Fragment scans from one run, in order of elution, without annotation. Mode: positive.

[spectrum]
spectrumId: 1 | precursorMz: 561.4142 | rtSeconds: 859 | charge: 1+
66.9302; 47
118.9522; 54
170.1885; 46
287.2734; 50
339.2510; 223
508.1292; 52
561.4108; 999

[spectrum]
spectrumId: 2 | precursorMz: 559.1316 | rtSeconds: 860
116.0041; 34
166.8954; 24
169.8296; 28
448.4975; 27
559.1321; 999

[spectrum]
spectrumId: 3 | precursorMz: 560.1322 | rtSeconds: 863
92.0947; 29
97.0508; 26
101.8869; 25
560.1321; 999

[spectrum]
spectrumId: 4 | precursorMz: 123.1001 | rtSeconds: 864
62.0641; 6
80.0584; 7
82.0659; 8
83.0611; 20
123.1003; 999

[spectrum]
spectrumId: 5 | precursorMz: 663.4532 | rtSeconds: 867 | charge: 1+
57.0708; 999
91.0549; 39
147.1170; 73
251.0475; 129
327.0782; 850
383.1409; 331
439.2036; 739
495.2661; 919
551.3336; 32
607.3925; 95
663.4539; 908

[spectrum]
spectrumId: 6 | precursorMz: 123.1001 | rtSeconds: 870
54.9306; 5
81.0707; 7
82.0534; 7
83.0611; 12
119.9099; 5
123.1004; 999

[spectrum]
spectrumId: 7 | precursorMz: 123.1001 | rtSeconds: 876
82.0535; 13
83.0611; 31
123.1004; 999

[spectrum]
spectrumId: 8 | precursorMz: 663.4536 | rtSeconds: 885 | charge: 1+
57.0708; 999
75.0275; 38
147.1178; 46
251.0466; 104
303.9133; 34
327.0781; 843
327.1165; 52
366.8232; 42
383.1392; 270
439.2037; 742
495.2668; 933
607.3887; 91
626.2365; 39
663.4542; 977

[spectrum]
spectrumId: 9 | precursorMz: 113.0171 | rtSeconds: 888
58.0659; 999
68.0504; 287
83.0609; 768
83.9433; 308

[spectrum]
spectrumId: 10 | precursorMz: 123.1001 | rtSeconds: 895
53.0532; 5
80.0586; 6
82.0533; 61
83.0611; 30
108.0768; 7
123.1002; 999

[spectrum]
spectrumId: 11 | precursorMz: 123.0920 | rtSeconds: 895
59.9055; 20
82.0533; 106
82.0660; 31
83.0611; 87
123.0921; 999

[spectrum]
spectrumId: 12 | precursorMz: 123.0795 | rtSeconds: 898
82.0529; 495
82.0659; 345
82.9048; 234
83.0611; 999

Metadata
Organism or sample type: Mus musculus domesticus
MS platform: Q Exactive
Sample: material: serum
Project: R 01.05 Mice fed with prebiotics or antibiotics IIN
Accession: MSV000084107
